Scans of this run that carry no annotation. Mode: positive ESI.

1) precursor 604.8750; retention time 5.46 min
[
• 152.1131[309]
• 177.1120[999]
• 205.0685[340]
• 213.0601[360]
• 253.0692[412]
• 305.1738[823]
• 329.1383[525]
• 349.2059[505]
• 377.2071[340]
• 400.0763[371]
• 415.1815[937]
• 455.2019[422]
• 471.1722[381]
• 476.3656[371]
• 479.9483[360]
• 482.3181[876]
• 508.0258[309]
• 513.3584[669]
• 533.2727[443]
• 533.3587[391]
• 540.8706[433]
• 541.1238[309]
• 541.7709[885]
• 546.2417[463]
• 547.7030[556]
• 555.8981[309]
• 558.4182[330]
• 559.3900[319]
• 562.3304[340]
• 565.1135[463]
• 586.3230[340]
• 587.2775[350]
• 593.7391[896]
]

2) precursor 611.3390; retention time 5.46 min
[
• 70.0327[515]
• 114.0928[437]
• 132.1004[500]
• 140.0734[437]
• 144.1070[905]
• 156.1120[515]
• 180.1042[577]
• 222.1917[967]
• 223.0813[468]
• 238.1201[468]
• 267.1344[452]
• 296.2075[687]
• 324.7654[765]
• 348.6665[655]
• 364.1945[515]
• 443.7096[655]
• 458.1603[531]
• 465.2340[577]
• 491.7760[531]
• 496.2577[796]
• 504.2512[640]
• 509.3737[671]
• 522.2162[546]
• 523.2648[749]
• 539.8967[827]
• 548.8900[531]
• 557.3439[531]
• 566.3005[468]
• 570.2202[983]
• 572.1932[858]
• 576.8351[468]
• 593.3687[999]
• 596.2911[468]
]

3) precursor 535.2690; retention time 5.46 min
[
• 80.0505[343]
• 104.1033[392]
• 112.1157[519]
• 114.0892[686]
• 116.0391[549]
• 174.1488[323]
• 182.1236[284]
• 224.1649[333]
• 230.1565[284]
• 230.2277[274]
• 265.1969[480]
• 280.1164[333]
• 285.0979[274]
• 341.1263[323]
• 350.0907[274]
• 357.7202[304]
• 364.2326[412]
• 368.2026[294]
• 421.7140[529]
• 431.1495[314]
• 435.0970[588]
• 436.2897[470]
• 437.2084[485]
• 437.2234[999]
• 439.6581[421]
• 443.1352[421]
• 444.7906[304]
• 446.1787[284]
• 450.2415[510]
• 475.1831[372]
• 485.6720[421]
• 492.3678[421]
• 496.8705[314]
• 500.1553[304]
• 504.3190[343]
• 508.7588[705]
]

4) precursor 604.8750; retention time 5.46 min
[
• 109.0718[288]
• 116.0732[225]
• 173.1274[549]
• 177.1361[243]
• 251.1376[270]
• 272.1579[324]
• 280.1349[756]
• 292.6942[999]
• 319.2531[405]
• 327.2151[234]
• 333.2710[360]
• 335.1647[243]
• 337.1667[252]
• 367.0241[234]
• 377.0999[270]
• 417.1941[297]
• 443.2389[415]
• 449.1142[621]
• 504.2490[351]
• 516.2953[306]
• 522.1508[396]
• 527.8533[234]
• 531.3483[387]
• 535.1823[306]
• 541.3546[261]
• 559.1412[252]
• 559.2358[297]
• 562.3192[342]
• 567.7345[369]
• 587.2350[378]
• 587.2688[531]
• 588.2598[279]
• 588.2794[225]
• 588.3214[270]
• 589.2025[279]
• 600.0356[504]
]

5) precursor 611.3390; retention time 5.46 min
[
• 179.0746[610]
• 202.0519[467]
• 213.1650[636]
• 214.0291[415]
• 220.0862[584]
• 243.1150[558]
• 245.1125[493]
• 257.1582[415]
• 265.1942[558]
• 312.1667[506]
• 326.0496[402]
• 327.2555[519]
• 360.2270[376]
• 371.2411[441]
• 386.1507[519]
• 409.7603[415]
• 411.2938[558]
• 425.2202[882]
• 430.1125[636]
• 452.1426[376]
• 464.1102[480]
• 477.2366[999]
• 485.0968[376]
• 499.8309[415]
• 500.7003[636]
• 506.3237[389]
• 507.0638[674]
• 523.7629[428]
• 550.3140[428]
• 562.8189[480]
• 568.2931[428]
• 593.2372[895]
• 596.4613[402]
• 602.9073[597]
• 604.8085[428]
]

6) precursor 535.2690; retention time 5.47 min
[
• 107.0574[557]
• 110.0692[602]
• 116.0744[329]
• 135.0784[579]
• 151.0455[659]
• 152.0464[295]
• 184.0761[545]
• 185.0939[420]
• 201.1240[443]
• 217.1435[511]
• 237.1344[398]
• 265.1105[999]
• 276.1177[318]
• 279.0990[557]
• 281.0658[363]
• 320.1301[386]
• 324.2047[329]
• 337.1199[341]
• 381.1841[295]
• 396.1595[420]
• 397.1366[284]
• 403.1581[352]
• 415.2422[341]
• 419.2152[852]
• 421.3502[761]
• 431.2336[488]
• 472.3396[420]
• 477.2519[681]
• 491.3173[352]
• 494.2119[375]
• 499.2823[386]
• 515.1191[341]
• 517.2841[363]
• 517.3238[488]
• 530.7719[295]
]

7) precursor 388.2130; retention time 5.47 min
[
• 84.9660[59]
• 112.1139[999]
• 114.0907[283]
• 117.0622[80]
• 126.0938[119]
• 132.0797[244]
• 132.0876[585]
• 133.0834[94]
• 148.1204[110]
• 158.1066[60]
• 171.1191[65]
• 183.1212[165]
• 203.1438[56]
• 208.1424[77]
• 214.1623[316]
• 228.1362[181]
• 229.1387[80]
• 241.1602[57]
• 253.1738[118]
• 256.1323[523]
• 257.1053[60]
• 257.1340[120]
• 261.1674[63]
• 275.0268[77]
• 275.0709[75]
• 289.2145[89]
• 290.1927[75]
• 300.2016[64]
• 305.1108[77]
• 317.1920[180]
• 322.2616[80]
• 326.1966[77]
• 342.1745[69]
• 371.1862[80]
• 371.2285[65]
• 388.2170[103]
]

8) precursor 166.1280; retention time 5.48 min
[
• 65.0366[81]
• 69.0700[60]
• 79.0548[49]
• 80.0580[99]
• 81.0667[60]
• 82.0573[133]
• 83.0719[127]
• 83.0815[49]
• 84.9591[999]
• 84.9656[221]
• 91.0498[99]
• 93.0671[96]
• 95.0700[49]
• 95.0805[60]
• 95.0879[78]
• 95.0939[55]
• 105.0643[62]
• 105.0717[81]
• 106.0439[62]
• 106.0649[78]
• 107.0856[49]
• 108.0838[47]
• 108.9645[104]
• 109.0886[47]
• 111.0238[57]
• 111.1017[52]
• 120.0819[65]
• 121.1013[47]
• 122.0254[60]
• 124.0870[47]
• 137.1199[49]
• 140.0443[52]
• 140.0562[81]
• 152.0582[49]
]

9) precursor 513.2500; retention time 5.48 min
[
• 83.0882[191]
• 89.0602[418]
• 89.0670[216]
• 107.0897[483]
• 112.1209[182]
• 114.0950[182]
• 133.0921[366]
• 144.0737[999]
• 144.0840[465]
• 171.1003[215]
• 190.1342[182]
• 221.1402[177]
• 227.1258[367]
• 227.1340[451]
• 240.1152[201]
• 259.1401[167]
• 261.0692[282]
• 326.1823[205]
• 332.1464[196]
• 336.1852[186]
• 344.1913[201]
• 360.1868[272]
• 367.1308[200]
• 368.1420[330]
• 389.2317[210]
• 396.1788[186]
• 399.0077[167]
• 415.2376[368]
• 416.2385[210]
• 445.1866[201]
]

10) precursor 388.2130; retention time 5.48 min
[
• 98.0955[85]
• 112.1123[999]
• 113.1182[101]
• 114.0921[82]
• 132.0821[527]
• 132.0903[134]
• 148.1217[136]
• 149.0246[124]
• 155.0950[140]
• 155.1278[177]
• 163.0849[134]
• 165.1050[122]
• 172.0795[87]
• 181.1307[130]
• 182.1520[128]
• 187.1462[85]
• 190.0922[91]
• 209.1739[91]
• 210.1506[120]
• 211.1190[122]
• 213.1943[117]
• 214.1548[346]
• 214.1639[228]
• 228.1380[234]
• 228.1492[244]
• 229.1542[138]
• 243.1906[111]
• 251.1137[82]
• 256.1359[624]
• 289.1860[89]
• 306.2133[113]
• 307.2135[239]
• 317.1955[134]
• 342.2507[91]
• 346.1923[196]
• 370.2766[93]
]

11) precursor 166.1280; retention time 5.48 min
[
• 55.0570[196]
• 67.0535[51]
• 67.0576[40]
• 71.0534[59]
• 77.0368[40]
• 79.0626[46]
• 80.0512[42]
• 81.0731[59]
• 82.0647[65]
• 82.0710[40]
• 84.0840[53]
• 84.9353[89]
• 84.9565[402]
• 84.9623[999]
• 86.0949[40]
• 91.0537[38]
• 93.0686[81]
• 94.0692[46]
• 95.0819[38]
• 96.0213[36]
• 96.0838[63]
• 98.1003[117]
• 105.0668[79]
• 107.0698[48]
• 107.0849[36]
• 108.0614[97]
• 108.0787[105]
• 109.0915[38]
• 116.0590[73]
• 120.0792[57]
• 122.0209[38]
• 122.0965[125]
• 124.0862[42]
• 140.0483[44]
• 141.0767[40]
• 149.1301[40]
]

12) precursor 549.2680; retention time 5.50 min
[
• 95.0874[225]
• 112.1103[268]
• 123.0945[207]
• 165.1041[195]
• 184.0766[260]
• 191.1463[213]
• 207.0652[284]
• 214.1081[177]
• 237.1576[254]
• 246.1340[231]
• 253.0530[301]
• 268.0583[195]
• 269.1403[201]
• 275.1597[177]
• 312.1571[432]
• 330.2581[307]
• 338.2564[177]
• 339.1401[254]
• 342.2403[213]
• 351.1501[195]
• 362.2973[372]
• 392.1068[266]
• 398.6800[207]
• 411.1839[236]
• 431.2970[272]
• 449.3643[189]
• 460.2046[219]
• 472.2893[225]
• 507.3280[219]
• 512.8839[236]
• 515.2428[213]
• 516.2753[999]
• 516.2993[231]
• 516.7804[705]
• 522.8992[319]
• 532.3312[408]
]

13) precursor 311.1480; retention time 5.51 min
[
• 77.0401[28]
• 95.0866[36]
• 107.0827[29]
• 110.1006[47]
• 113.0168[174]
• 114.0288[27]
• 117.0723[41]
• 123.0314[36]
• 123.0761[27]
• 127.0329[25]
• 134.1102[47]
• 138.0860[42]
• 138.0946[69]
• 157.0727[24]
• 165.0522[23]
• 194.0904[49]
• 211.0898[999]
• 211.1003[189]
• 212.0920[115]
• 214.1010[21]
• 215.1433[21]
• 225.0937[28]
• 229.1027[624]
• 230.1091[145]
• 231.0911[42]
• 241.1135[24]
• 248.2093[32]
• 252.1471[21]
• 253.0712[22]
• 263.0415[20]
• 275.2262[21]
• 293.1641[27]
• 293.1772[77]
• 294.1839[24]
]

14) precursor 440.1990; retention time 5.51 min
[
• 99.0092[235]
• 112.0808[288]
• 112.1048[173]
• 112.1146[307]
• 114.0750[225]
• 114.0897[999]
• 150.0360[250]
• 157.0474[197]
• 166.1185[183]
• 175.1236[284]
• 176.1166[226]
• 177.0961[173]
• 186.1397[192]
• 193.1745[183]
• 196.1725[197]
• 209.1359[447]
• 210.1184[379]
• 210.1532[240]
• 210.1648[375]
• 220.1889[231]
• 228.1600[221]
• 242.0847[197]
• 244.1012[183]
• 268.2159[457]
• 268.7225[168]
• 276.1203[192]
• 293.2199[240]
• 307.1838[173]
• 316.1892[192]
• 324.1121[173]
• 340.1590[255]
• 343.3059[183]
• 359.2837[317]
• 422.2269[168]
• 422.2874[231]
• 423.2483[264]
]

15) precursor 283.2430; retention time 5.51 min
[
• 67.0594[91]
• 72.0806[94]
• 83.0836[85]
• 95.0907[128]
• 100.1103[246]
• 100.1167[122]
• 112.0828[170]
• 123.1267[271]
• 125.1387[76]
• 128.0623[76]
• 149.0590[82]
• 152.1237[88]
• 155.9996[94]
• 162.0591[94]
• 169.0849[94]
• 180.9061[82]
• 181.0926[195]
• 183.2027[274]
• 184.1698[999]
• 184.1816[322]
• 185.0650[110]
• 185.1159[79]
• 195.1257[85]
• 200.1624[231]
• 200.9910[143]
• 201.2064[76]
• 202.0430[100]
• 210.1902[85]
• 215.0604[122]
• 219.0624[82]
• 220.0812[134]
• 222.1436[79]
• 227.0470[131]
• 228.1151[125]
• 242.0668[149]
• 254.1568[247]
]

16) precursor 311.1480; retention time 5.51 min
[
• 83.0854[34]
• 100.1138[28]
• 113.0160[281]
• 113.0245[45]
• 119.0894[28]
• 121.1022[38]
• 125.0616[24]
• 126.0543[32]
• 127.0305[35]
• 129.0150[24]
• 135.1178[25]
• 138.0899[31]
• 139.0748[54]
• 164.1458[43]
• 166.1770[41]
• 169.0721[52]
• 177.0552[29]
• 181.0755[24]
• 183.1152[30]
• 184.1250[28]
• 193.0795[89]
• 193.0869[33]
• 202.0887[25]
• 211.0892[999]
• 212.0929[151]
• 224.1272[25]
• 227.1436[28]
• 229.1005[581]
• 229.1363[80]
• 233.1985[51]
• 246.1218[28]
• 249.1868[29]
• 255.0625[36]
• 255.2070[59]
• 266.1501[38]
• 307.1310[28]
]

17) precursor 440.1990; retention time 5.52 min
[
• 112.1106[377]
• 112.1218[179]
• 114.0969[511]
• 123.0846[278]
• 129.0491[240]
• 141.0922[217]
• 147.0841[207]
• 149.0209[193]
• 150.0338[556]
• 155.1436[731]
• 170.1526[198]
• 174.0829[193]
• 196.0923[189]
• 196.1037[294]
• 207.0625[297]
• 209.0725[184]
• 209.1658[538]
• 210.1038[205]
• 210.1483[259]
• 221.1168[179]
• 224.1351[264]
• 228.1610[388]
• 238.0887[179]
• 243.1731[217]
• 245.1795[217]
• 260.1885[207]
• 268.2142[999]
• 276.7270[231]
• 278.1505[387]
• 286.1944[358]
• 291.1707[269]
• 323.2430[382]
• 387.1987[433]
• 422.3097[358]
• 423.1987[226]
• 423.2238[305]
]

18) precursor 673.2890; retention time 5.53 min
[
• 126.1387[258]
• 141.1003[291]
• 146.0581[605]
• 146.0652[872]
• 146.0730[371]
• 206.0798[356]
• 209.1561[266]
• 260.1035[999]
• 266.1012[283]
• 285.0745[425]
• 301.1502[358]
• 335.1358[416]
• 337.1216[433]
• 364.6673[241]
• 379.1185[308]
• 379.1357[796]
• 396.1609[341]
• 424.1419[529]
• 424.1542[247]
• 435.0911[325]
• 441.1725[613]
• 441.1851[932]
• 491.2450[266]
• 493.1899[699]
• 494.1926[333]
• 500.2070[441]
• 511.2172[674]
• 526.1692[325]
• 533.7219[283]
• 565.9542[358]
• 568.2274[441]
• 571.2251[275]
• 626.6172[266]
• 626.7292[250]
• 633.3848[283]
• 648.2406[358]
]

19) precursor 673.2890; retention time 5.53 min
[
• 135.0569[205]
• 146.0554[275]
• 146.0619[323]
• 146.0689[288]
• 184.0372[209]
• 206.0814[536]
• 207.0824[310]
• 234.0825[249]
• 260.1080[999]
• 279.0869[166]
• 291.2017[197]
• 296.1235[188]
• 299.1385[174]
• 361.1423[157]
• 362.1007[249]
• 378.1454[201]
• 379.1285[345]
• 379.1473[253]
• 390.1783[214]
• 396.1631[209]
• 405.1890[188]
• 423.1668[157]
• 424.1558[275]
• 432.0942[161]
• 441.1659[275]
• 441.1850[170]
• 503.6964[231]
• 520.7492[188]
• 526.2936[192]
• 589.2525[157]
• 595.2490[257]
• 614.8704[235]
• 637.3003[222]
• 641.3621[214]
• 664.8738[166]
• 665.4978[179]
]

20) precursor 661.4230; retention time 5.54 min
[
• 114.0988[398]
• 147.0780[377]
• 165.0582[581]
• 226.8889[285]
• 247.1324[897]
• 252.1714[551]
• 291.2043[744]
• 389.2442[306]
• 390.1935[347]
• 399.1667[999]
• 405.2315[306]
• 454.2323[316]
• 481.1174[357]
• 502.1615[285]
• 515.1698[387]
• 518.2582[275]
• 533.5483[285]
• 550.5833[316]
• 572.2623[408]
• 572.3141[377]
• 588.1898[336]
• 589.2659[265]
• 599.3560[306]
• 602.1253[408]
• 623.5096[265]
• 642.1047[347]
• 643.3690[418]
• 644.2579[265]
• 659.3115[265]
]

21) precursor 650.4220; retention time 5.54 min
[
• 133.0867[999]
• 141.0997[711]
• 153.0907[279]
• 200.1119[730]
• 210.1629[941]
• 224.1550[288]
• 248.0617[874]
• 258.1280[461]
• 341.2357[384]
• 342.2592[355]
• 357.1164[423]
• 376.2245[413]
• 400.8188[769]
• 409.2903[336]
• 413.1914[394]
• 467.2033[864]
• 470.2881[346]
• 501.1071[298]
• 503.1872[355]
• 508.1344[394]
• 509.1981[490]
• 512.8647[279]
• 521.3616[576]
• 521.3903[891]
• 521.8885[538]
• 529.8836[735]
• 536.1557[327]
• 577.4198[317]
• 577.9091[355]
• 578.4090[634]
• 578.4468[432]
• 579.7311[413]
• 585.3887[510]
• 586.8943[288]
• 587.4385[375]
• 641.4297[355]
]

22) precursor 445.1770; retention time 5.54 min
[
• 96.0873[395]
• 114.0935[906]
• 135.0863[896]
• 142.0836[363]
• 143.0717[437]
• 166.1280[480]
• 218.1367[352]
• 221.1386[384]
• 224.0412[352]
• 227.1530[352]
• 242.2140[384]
• 245.0983[395]
• 256.1880[363]
• 257.0989[416]
• 275.1180[999]
• 275.2023[427]
• 276.1192[458]
• 281.1496[405]
• 285.0752[991]
• 290.0717[373]
• 290.1871[373]
• 328.2356[555]
• 337.2347[576]
• 343.1063[736]
• 347.2150[491]
• 352.1993[437]
• 363.1158[427]
• 363.1807[373]
• 363.2330[373]
• 367.2005[373]
• 372.2383[373]
• 387.1996[811]
• 401.1804[405]
• 401.2593[405]
• 410.2141[522]
• 428.1843[395]
]

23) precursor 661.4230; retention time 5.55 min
[
• 112.1197[552]
• 114.0938[522]
• 114.1017[597]
• 153.0627[731]
• 154.0860[522]
• 162.0921[492]
• 227.0661[567]
• 275.1036[432]
• 286.1347[686]
• 333.2313[686]
• 339.1333[582]
• 357.1480[552]
• 363.1462[507]
• 402.3085[492]
• 416.4057[671]
• 425.1516[686]
• 437.2320[597]
• 482.1022[462]
• 495.1844[418]
• 516.2769[447]
• 520.2919[447]
• 549.1229[447]
• 561.1250[418]
• 589.2236[462]
• 590.2079[656]
• 593.3712[522]
• 598.2068[477]
• 622.2777[447]
• 625.3610[418]
• 630.1074[999]
• 632.3172[612]
• 644.3084[567]
• 659.3560[775]
]

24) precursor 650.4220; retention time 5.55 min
[
• 115.0996[221]
• 121.0862[204]
• 133.0859[254]
• 292.2149[199]
• 297.1978[232]
• 316.1583[270]
• 322.1929[215]
• 331.1580[182]
• 340.1927[215]
• 383.0645[282]
• 383.2818[204]
• 427.9478[574]
• 433.7450[199]
• 450.2222[237]
• 464.8300[436]
• 472.8291[193]
• 489.3477[447]
• 506.2535[237]
• 512.2395[320]
• 515.1585[210]
• 521.3539[458]
• 521.8710[375]
• 529.8940[182]
• 560.7442[204]
• 571.6592[221]
• 578.4174[745]
• 582.6017[326]
• 583.3851[215]
• 588.3224[751]
• 592.3322[232]
• 632.3580[199]
• 632.4164[287]
• 633.2896[237]
• 634.2155[342]
• 641.4467[210]
• 641.9360[999]
]

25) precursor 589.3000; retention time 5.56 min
[
• 120.0804[288]
• 170.1199[340]
• 172.0668[309]
• 217.1434[340]
• 225.1379[319]
• 228.1604[412]
• 231.1542[288]
• 263.1862[464]
• 274.1541[330]
• 275.1167[350]
• 320.0731[299]
• 373.2015[340]
• 414.0128[350]
• 424.3003[350]
• 430.6930[752]
• 432.2656[288]
• 442.2675[567]
• 447.2107[381]
• 459.1720[556]
• 464.7420[299]
• 479.1515[299]
• 485.2729[340]
• 490.0551[360]
• 513.2141[299]
• 515.2358[299]
• 516.3155[371]
• 531.2654[752]
• 572.2855[412]
• 576.0446[999]
• 580.3712[309]
• 580.4144[299]
• 581.8742[350]
]

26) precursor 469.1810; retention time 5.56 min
[
• 100.1182[300]
• 112.1150[999]
• 129.0756[310]
• 140.1054[420]
• 147.1173[500]
• 161.1238[560]
• 177.0661[380]
• 182.1586[340]
• 221.1365[330]
• 222.1482[310]
• 247.1372[340]
• 267.0869[619]
• 269.1465[310]
• 273.1857[470]
• 307.0566[679]
• 308.0652[343]
• 321.0958[330]
• 323.2105[350]
• 331.2099[410]
• 333.1490[400]
• 333.2101[459]
• 335.1328[490]
• 339.2797[390]
• 344.9416[779]
• 347.2469[330]
• 369.1523[619]
• 378.2406[350]
• 404.2601[310]
• 405.2688[430]
• 407.2854[340]
• 410.1615[340]
• 426.3008[390]
• 439.3785[500]
• 451.3332[320]
• 452.2350[340]
• 460.2925[440]
]

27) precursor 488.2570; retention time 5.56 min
[
• 115.0880[389]
• 134.0898[428]
• 137.1333[454]
• 145.1012[402]
• 147.1285[882]
• 169.0393[454]
• 171.0530[480]
• 172.1416[480]
• 189.1704[441]
• 211.0761[493]
• 216.1737[428]
• 231.1097[454]
• 237.1398[403]
• 244.1774[571]
• 251.1740[467]
• 258.2123[441]
• 276.1072[766]
• 306.9120[571]
• 314.1447[687]
• 317.2157[999]
• 321.8890[467]
• 334.1723[519]
• 339.1473[441]
• 343.1724[713]
• 346.1196[649]
• 389.2609[441]
• 400.2275[532]
• 403.2421[480]
• 412.2124[610]
• 413.3481[415]
• 452.3155[415]
• 453.2758[441]
• 467.8343[441]
• 469.3493[869]
• 470.1645[558]
• 470.3433[623]
]

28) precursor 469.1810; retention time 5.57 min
[
• 112.1140[299]
• 126.0949[291]
• 134.1109[267]
• 185.0426[323]
• 186.0889[425]
• 206.1272[999]
• 220.1733[275]
• 225.0754[558]
• 226.0828[338]
• 228.1753[527]
• 233.0143[260]
• 241.1494[293]
• 256.0944[252]
• 257.0792[267]
• 262.2303[346]
• 285.1324[244]
• 299.2051[260]
• 305.1320[362]
• 307.0624[299]
• 307.1979[393]
• 321.0819[362]
• 333.2274[417]
• 333.7048[393]
• 343.3118[283]
• 353.7844[275]
• 359.1312[275]
• 361.2204[598]
• 366.2604[323]
• 388.1765[283]
• 388.9512[488]
• 409.1303[307]
• 410.2556[323]
• 418.7140[260]
• 435.2691[338]
• 438.2588[260]
• 452.0609[283]
]

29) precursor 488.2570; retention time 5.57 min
[
• 82.0665[172]
• 113.1216[196]
• 114.0881[619]
• 127.1360[178]
• 132.1180[184]
• 227.1308[166]
• 230.1403[184]
• 253.0785[270]
• 257.1392[227]
• 268.2180[350]
• 279.2137[160]
• 285.0717[515]
• 286.1869[221]
• 289.9772[160]
• 290.1867[178]
• 308.1717[294]
• 318.2064[239]
• 325.1385[160]
• 360.1812[270]
• 361.1905[356]
• 368.1751[202]
• 401.1978[190]
• 409.2193[288]
• 411.2036[184]
• 429.2809[276]
• 442.2624[196]
• 447.1746[221]
• 451.2186[160]
• 460.2858[442]
• 470.1568[448]
• 471.2188[160]
• 471.2555[221]
• 471.3002[272]
• 471.3153[193]
• 488.2557[999]
]

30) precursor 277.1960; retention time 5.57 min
[
• 83.0849[30]
• 96.0454[645]
• 122.0986[21]
• 160.1141[37]
• 162.1292[40]
• 162.1415[23]
• 177.1383[28]
• 178.1227[999]
• 179.1250[61]
• 179.1359[41]
• 195.1490[59]
• 196.1153[35]
• 201.0509[65]
• 259.2163[62]
]

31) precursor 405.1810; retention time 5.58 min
[
• 102.0678[379]
• 110.1020[884]
• 112.1129[608]
• 112.1222[345]
• 139.0849[414]
• 170.1217[367]
• 185.0745[540]
• 186.1200[379]
• 188.1056[425]
• 194.0711[333]
• 200.1542[322]
• 203.0838[379]
• 221.1134[482]
• 224.0696[322]
• 240.0171[414]
• 248.2055[436]
• 263.1020[345]
• 269.2180[999]
• 271.1400[391]
• 276.1956[494]
• 288.2047[574]
• 294.1555[425]
• 305.1560[391]
• 306.1447[459]
• 323.1642[471]
• 323.2155[540]
• 324.1739[517]
• 329.1694[345]
• 345.1507[471]
• 347.1652[528]
• 347.2007[471]
• 359.2351[459]
• 363.6988[414]
• 379.2305[333]
• 388.2235[551]
• 388.2462[471]
]

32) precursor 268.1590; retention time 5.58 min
[
• 79.0563[244]
• 83.0847[141]
• 93.0712[69]
• 95.0863[85]
• 95.0917[110]
• 97.1037[128]
• 97.1083[109]
• 98.1064[76]
• 100.1105[200]
• 105.0704[461]
• 109.1028[67]
• 123.0828[999]
• 124.0816[88]
• 124.1089[115]
• 132.0871[67]
• 133.1025[95]
• 135.0816[152]
• 140.9887[81]
• 142.1223[67]
• 149.0226[90]
• 149.0999[67]
• 151.0738[143]
• 152.1081[99]
• 152.1154[407]
• 153.0941[134]
• 165.0964[85]
• 181.1488[85]
• 184.9646[71]
• 194.1671[69]
• 209.0582[71]
• 212.1491[113]
• 222.1361[143]
• 227.0686[69]
• 235.1337[65]
• 238.1235[65]
• 250.1743[118]
]

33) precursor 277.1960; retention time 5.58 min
[
• 83.0885[35]
• 96.0447[588]
• 136.0818[29]
• 150.9212[20]
• 160.1120[36]
• 162.1286[53]
• 177.1403[52]
• 178.1225[999]
• 178.1576[29]
• 179.1172[23]
• 179.1271[57]
• 196.1091[33]
• 259.2186[165]
• 260.1620[20]
]

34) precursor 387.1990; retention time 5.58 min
[
• 89.0585[172]
• 89.0666[99]
• 99.0444[90]
• 112.1136[243]
• 139.0379[149]
• 172.1290[229]
• 217.1008[99]
• 244.1017[125]
• 244.1544[237]
• 244.2012[106]
• 255.1643[123]
• 271.1967[196]
• 272.1366[116]
• 276.1723[135]
• 277.0803[102]
• 277.0981[87]
• 289.1943[92]
• 305.1416[163]
• 305.1910[128]
• 306.0780[102]
• 306.1962[109]
• 329.1125[146]
• 344.1744[253]
• 347.1438[110]
• 347.1690[113]
• 387.1966[999]
]

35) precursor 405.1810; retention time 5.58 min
[
• 112.1089[270]
• 131.0907[257]
• 135.1264[999]
• 149.0199[270]
• 177.1384[245]
• 179.0880[221]
• 180.1419[202]
• 203.1205[233]
• 207.0847[239]
• 209.1708[233]
• 231.1244[496]
• 235.1397[245]
• 264.1687[306]
• 280.1088[306]
• 288.1856[435]
• 289.1444[191]
• 305.1219[221]
• 306.1504[300]
• 306.1969[292]
• 323.1585[221]
• 323.2030[227]
• 324.1373[349]
• 341.2412[202]
• 346.2533[251]
• 362.1718[496]
• 362.6642[215]
• 366.2283[276]
• 388.2125[302]
• 388.2252[399]
• 388.2575[215]
• 405.1814[713]
]

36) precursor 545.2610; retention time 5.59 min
[
• 101.1057[273]
• 103.0811[999]
• 114.0941[769]
• 131.0758[453]
• 135.0812[350]
• 176.0330[325]
• 208.0797[401]
• 253.1269[282]
• 316.1555[265]
• 365.3246[504]
• 390.1767[308]
• 397.3206[282]
• 398.1773[290]
• 414.1393[367]
• 415.1458[453]
• 420.7538[290]
• 427.7298[342]
• 447.1310[530]
• 465.2922[333]
• 473.2562[290]
• 474.3866[308]
• 484.2654[427]
• 500.3118[299]
• 510.2271[465]
• 516.7780[308]
• 516.7944[488]
• 524.2641[444]
• 527.3423[410]
]

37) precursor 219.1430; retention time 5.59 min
[
• 91.0514[121]
• 91.0569[137]
• 92.0508[102]
• 93.0618[55]
• 96.0839[72]
• 96.9547[70]
• 105.0606[73]
• 105.0697[179]
• 119.0858[193]
• 120.0891[76]
• 121.0896[57]
• 121.1080[228]
• 128.0602[88]
• 131.0876[234]
• 133.0944[111]
• 133.1008[136]
• 133.1095[146]
• 141.0184[62]
• 142.0780[133]
• 143.0833[106]
• 143.0910[85]
• 147.1120[62]
• 147.1176[122]
• 157.1043[139]
• 161.1110[80]
• 161.1292[117]
• 161.1382[247]
• 162.1468[57]
• 173.0997[78]
• 173.1311[113]
• 175.1536[111]
• 176.0645[68]
• 189.0785[109]
• 189.1280[57]
• 203.1438[999]
• 204.0809[64]
]

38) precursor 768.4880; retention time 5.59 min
[
• 133.0823[146]
• 133.0914[319]
• 139.9136[53]
• 157.1104[75]
• 177.1080[106]
• 177.1172[107]
• 221.1355[66]
• 221.1472[241]
• 227.1878[64]
• 231.1667[159]
• 265.1600[105]
• 265.1696[74]
• 283.1778[69]
• 317.1230[53]
• 327.2215[100]
• 353.2246[77]
• 363.2348[57]
• 470.2971[53]
• 554.0666[59]
• 576.8806[57]
• 599.2465[107]
• 614.3472[55]
• 664.7744[59]
• 671.2117[57]
• 686.2877[75]
• 687.2605[59]
• 707.7890[75]
• 720.1140[69]
• 732.3428[61]
• 751.3467[96]
• 751.4728[999]
• 752.4460[64]
• 752.4788[215]
• 753.4822[85]
• 759.3055[62]
• 759.9455[62]
]

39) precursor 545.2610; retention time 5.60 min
[
• 145.0969[654]
• 167.0806[530]
• 212.1281[530]
• 314.2373[863]
• 339.2089[790]
• 365.2892[506]
• 387.7773[999]
• 412.2370[506]
• 446.2080[555]
• 495.2487[641]
• 503.3156[506]
• 506.1820[851]
• 516.2827[822]
• 516.3083[814]
• 516.7791[666]
• 527.2950[592]
• 536.7888[506]
]

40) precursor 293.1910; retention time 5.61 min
[
• 55.0610[246]
• 65.0499[144]
• 81.0343[149]
• 83.0622[268]
• 84.9630[153]
• 91.0650[115]
• 98.1064[161]
• 107.0493[119]
• 111.0426[140]
• 129.0656[238]
• 131.0918[157]
• 133.0965[174]
• 142.0840[140]
• 150.1259[183]
• 159.0478[195]
• 163.0891[110]
• 167.0957[136]
• 181.0655[225]
• 193.0900[110]
• 193.1433[255]
• 194.1152[999]
• 201.0581[166]
• 206.8986[119]
• 211.0535[195]
• 211.1408[272]
• 211.1522[430]
• 215.0598[144]
• 216.1350[149]
• 220.1767[157]
• 235.0962[115]
• 253.0795[132]
• 257.1592[174]
• 275.2225[115]
• 276.1488[149]
• 285.8352[123]
• 293.1876[589]
]

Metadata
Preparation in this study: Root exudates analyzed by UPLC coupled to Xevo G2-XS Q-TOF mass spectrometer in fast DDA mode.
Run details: run type: pooled QC
Title: CoverCrop RootExudates LCMS/MS DDA
